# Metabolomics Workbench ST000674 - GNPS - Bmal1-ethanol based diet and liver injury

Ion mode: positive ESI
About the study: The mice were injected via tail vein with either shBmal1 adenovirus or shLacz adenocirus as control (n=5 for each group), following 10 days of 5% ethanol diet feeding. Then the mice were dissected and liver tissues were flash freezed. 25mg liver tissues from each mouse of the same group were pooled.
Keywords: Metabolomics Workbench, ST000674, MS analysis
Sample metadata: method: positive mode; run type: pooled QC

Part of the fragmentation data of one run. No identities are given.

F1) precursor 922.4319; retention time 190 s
```
m=922.429 i=999
m=656.170 i=64
m=638.158 i=857
m=594.169 i=122
m=521.140 i=53
```

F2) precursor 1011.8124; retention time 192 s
```
m=1011.814 i=876
m=951.783 i=29
m=727.540 i=110
m=667.520 i=999
m=653.504 i=35
m=383.247 i=22
m=309.212 i=51
```

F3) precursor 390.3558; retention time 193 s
```
m=390.355 i=999
m=373.330 i=317
m=373.299 i=156
m=355.308 i=101
m=349.054 i=204
m=330.246 i=929
m=329.248 i=97
m=239.192 i=152
m=223.207 i=175
m=133.063 i=176
```

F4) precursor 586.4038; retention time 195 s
```
m=586.404 i=641
m=569.385 i=999
m=569.317 i=42
m=466.240 i=35
m=302.306 i=51
m=289.253 i=84
m=273.256 i=33
m=135.080 i=43
m=133.103 i=30
m=119.088 i=197
```

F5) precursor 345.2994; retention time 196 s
```
m=345.302 i=308
m=328.284 i=102
m=328.082 i=850
m=328.008 i=146
m=327.291 i=999
m=327.240 i=129
m=271.258 i=86
m=253.255 i=143
m=229.095 i=96
m=97.103 i=89
```

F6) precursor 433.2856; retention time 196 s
```
m=433.285 i=999
m=418.260 i=79
m=416.259 i=43
m=377.221 i=79
m=375.206 i=124
m=333.158 i=29
m=231.151 i=59
m=216.137 i=122
m=203.119 i=27
m=188.105 i=54
```

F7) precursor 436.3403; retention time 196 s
```
m=436.342 i=999
m=419.318 i=16
m=400.328 i=31
m=391.289 i=727
m=279.165 i=103
m=279.147 i=26
m=167.036 i=69
m=149.025 i=459
m=71.087 i=19
```

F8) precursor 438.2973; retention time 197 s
```
m=438.300 i=212
m=421.271 i=999
m=169.026 i=704
m=113.000 i=144
```

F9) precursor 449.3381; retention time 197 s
```
m=449.341 i=999
m=389.246 i=234
m=389.181 i=34
m=367.283 i=148
m=151.077 i=63
m=59.065 i=485
```

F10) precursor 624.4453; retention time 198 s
```
m=624.444 i=811
m=607.421 i=186
m=589.413 i=34
m=431.387 i=999
m=314.151 i=34
m=165.090 i=348
m=141.021 i=22
```

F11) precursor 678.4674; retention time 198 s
```
m=678.466 i=323
m=618.180 i=999
m=617.177 i=125
m=616.179 i=24
m=559.165 i=22
m=184.073 i=64
```

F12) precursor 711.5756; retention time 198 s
```
m=711.581 i=225
m=651.389 i=82
m=637.313 i=63
m=615.156 i=35
m=427.300 i=59
m=401.260 i=93
m=400.263 i=98
m=399.253 i=35
m=367.282 i=999
m=88.111 i=40
```
